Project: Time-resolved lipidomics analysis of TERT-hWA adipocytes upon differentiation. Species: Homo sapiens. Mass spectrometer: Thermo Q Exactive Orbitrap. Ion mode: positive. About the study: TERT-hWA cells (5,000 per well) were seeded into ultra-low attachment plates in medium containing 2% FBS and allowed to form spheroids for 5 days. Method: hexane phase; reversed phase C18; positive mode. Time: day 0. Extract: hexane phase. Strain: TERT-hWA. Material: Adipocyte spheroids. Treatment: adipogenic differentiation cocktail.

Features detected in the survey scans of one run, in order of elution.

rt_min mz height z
27.90 288.2535 5.4e4 -
27.95 351.1783 6.7e4 -
27.95 280.1757 4.9e4 -
27.99 318.1914 2.1e5 -
27.99 400.2336 1.1e5 -
27.99 341.1946 8.5e4 -
27.99 269.0745 5.4e4 -
27.99 341.2678 4.7e4 -
28.03 571.4618 1.2e5 -
28.03 285.9649 1.2e5 -
28.03 276.1809 8.0e4 -
28.03 463.1318 6.5e4 -
28.03 538.1464 6.3e4 -
28.03 551.5146 5.8e4 -
28.08 253.1802 1.7e5 -
28.08 400.8280 8.4e4 -
28.08 264.9101 7.5e4 -
28.08 391.3059 5.2e4 -
28.08 284.3315 4.7e4 -
28.12 378.2128 1.5e5 -
28.12 302.1593 5.8e4 -
28.17 362.2166 1.3e5 -
28.17 317.3054 1.0e5 -
28.17 348.2022 7.3e4 -
28.17 330.2641 6.8e4 -
28.17 363.9300 4.9e4 -
28.17 428.1293 4.7e4 -
28.21 428.1994 1.6e5 -
28.21 456.8475 7.5e4 -
28.21 585.4768 5.8e4 -
28.21 364.2570 5.4e4 -
28.21 751.5627 5.2e4 -
28.21 263.2010 4.4e4 -
28.26 293.2102 7.9e4 -
28.26 399.2497 5.6e4 -
28.30 289.9319 1.3e5 -
28.30 315.1500 9.0e4 -
28.30 429.3194 5.8e4 -
28.34 276.8788 8.5e4 -
28.34 311.2206 7.3e4 -
28.34 322.2957 5.9e4 -
28.34 268.1992 5.5e4 -
28.34 688.5211 5.2e4 -
28.39 409.3726 9.4e4 -
28.39 377.2691 8.8e4 -
28.39 378.3213 5.3e4 -
28.39 369.2978 4.4e4 -
28.43 290.1602 1.2e5 -
28.43 601.4723 6.1e4 -
28.43 439.2319 4.5e4 -
28.48 311.2948 5.7e4 -
28.48 529.4622 4.9e4 -
28.52 359.8593 7.5e4 -
28.52 334.2953 5.3e4 -
28.52 606.7878 4.9e4 -
28.52 385.2215 4.8e4 -
28.52 361.8564 4.5e4 -
28.56 400.2974 8.5e4 -
28.56 399.2002 7.6e4 -
28.56 277.1781 6.8e4 -
28.56 290.1961 6.7e4 -
28.56 304.2125 6.3e4 -
28.56 289.1780 5.7e4 -
28.56 341.2674 5.4e4 -
28.56 493.8947 5.4e4 -
28.56 287.1475 4.9e4 -
28.56 350.2181 4.7e4 -
28.61 320.2071 1.1e5 -
28.61 497.4250 8.9e4 -
28.61 285.1693 8.0e4 -
28.61 303.9852 7.0e4 -
28.61 415.8780 4.9e4 -
28.65 252.9976 1.7e5 -
28.65 252.1890 1.0e5 -
28.65 257.1750 6.8e4 -
28.65 279.1944 5.5e4 -
28.65 538.1466 5.5e4 -
28.65 585.4776 5.1e4 -
28.65 520.4374 5.1e4 -
28.65 371.8850 4.9e4 -
28.70 346.0321 5.0e4 -
28.74 291.1568 5.0e4 -
28.79 330.9003 1.9e5 -
28.79 299.1470 1.8e5 -
28.79 321.2059 8.3e4 -
28.79 272.2224 6.6e4 -
28.83 269.0748 5.1e4 -
28.83 290.2774 5.0e4 -
28.83 538.8009 5.0e4 -
28.87 513.4198 9.6e4 -
28.87 480.1587 8.4e4 -
28.87 295.1900 6.7e4 -
28.87 278.1602 6.6e4 -
28.87 286.1653 5.8e4 -
28.87 353.2303 5.6e4 -
28.87 374.2177 5.1e4 -
28.87 299.1851 4.8e4 -
28.92 551.5148 5.8e4 -
28.96 265.1422 9.2e4 -
28.96 666.6882 5.4e4 -
28.96 339.2892 5.1e4 -
29.01 326.2544 6.4e4 -
29.01 276.2620 4.9e4 -
29.05 584.4741 1.6e5 -
29.10 466.8756 1.7e5 -
29.10 335.2215 1.5e5 -
29.10 356.2795 1.4e5 -
29.10 253.1050 7.4e4 -
29.10 288.2172 7.2e4 -
29.10 281.2110 5.6e4 -
29.10 659.5140 5.4e4 -
29.10 386.2330 5.3e4 -
29.10 329.2108 5.3e4 -
29.14 538.1464 6.9e4 -
29.14 291.8718 5.2e4 -
29.14 334.2954 5.0e4 -
29.18 288.2254 8.7e4 -
29.18 497.3981 8.5e4 -
29.18 339.1784 6.7e4 -
29.18 258.1705 6.7e4 -
29.18 300.2170 6.2e4 -
29.18 419.3522 5.6e4 -
29.18 384.3476 5.1e4 -
29.18 350.2179 4.7e4 -
29.23 262.1653 1.2e5 -
29.23 290.9526 6.1e4 -
29.23 322.2958 5.1e4 -
29.23 279.1435 4.7e4 -
29.27 425.9070 7.7e4 -
29.27 276.2174 7.4e4 -
29.27 524.8348 6.8e4 -
29.27 441.2107 6.8e4 -
29.27 536.8037 5.7e4 -
29.27 524.3960 5.7e4 -
29.27 429.8440 5.1e4 -
29.32 520.4376 6.1e4 -
29.32 684.8041 5.5e4 -
29.32 256.1623 4.8e4 -
29.36 255.2322 1.9e5 -
29.36 288.1808 1.2e5 -
29.36 287.9619 1.2e5 -
29.36 555.1775 6.1e4 -
29.36 287.1477 5.4e4 -
29.36 499.9060 5.2e4 -
29.36 267.2687 4.9e4 -
29.41 306.1914 9.2e4 -
29.41 301.9884 6.6e4 -
29.41 280.1757 5.0e4 -
29.45 408.3328 4.9e4 -
29.49 333.3002 1.1e5 -
29.49 355.1735 6.4e4 -
29.49 360.2375 6.2e4 -
29.49 391.2641 5.8e4 -
29.49 389.1124 5.2e4 -
29.49 302.1591 4.9e4 -
29.54 439.8725 6.1e4 -
29.54 538.8009 5.5e4 -
29.58 290.9527 5.2e4 -
29.63 562.3665 1.9e5 -
29.63 453.3985 9.8e4 -
29.67 320.2436 8.0e4 -
29.67 380.2285 6.7e4 -
29.67 456.2304 6.4e4 -
29.67 323.1825 5.2e4 -
29.67 291.1569 4.8e4 -
29.72 628.5002 1.2e5 -
29.72 343.1733 1.1e5 -
29.72 353.1576 8.7e4 -
29.72 286.2017 8.4e4 -
29.72 325.2925 6.0e4 -
29.72 369.2974 5.7e4 -
29.72 385.2926 5.1e4 -
29.76 395.3566 1.4e5 -
29.76 774.2740 6.2e4 -
29.76 341.2674 5.9e4 -
29.76 330.2641 5.8e4 -
29.76 334.2952 4.7e4 -
29.81 419.3521 5.6e4 -
29.81 751.5630 5.5e4 -
29.81 305.1723 5.5e4 -
29.81 606.7880 4.9e4 -
29.85 293.1962 1.0e5 -
29.85 304.2124 5.4e4 -
29.85 281.2107 5.2e4 -
29.85 365.1938 4.8e4 -
29.90 268.1757 8.1e4 -
29.90 429.3194 6.4e4 -
29.90 286.1652 5.1e4 -
29.94 300.2022 1.4e5 -
29.94 352.2483 1.2e5 -
29.94 538.1465 5.7e4 -
29.94 289.1778 5.3e4 -
29.98 352.2338 6.4e4 -
29.98 257.2114 6.0e4 -
30.03 405.2639 6.0e4 -
30.03 279.1944 5.9e4 -
30.07 534.8634 1.4e5 -
30.07 322.2956 5.5e4 -
30.07 353.2300 5.1e4 -
30.07 284.3314 5.0e4 -
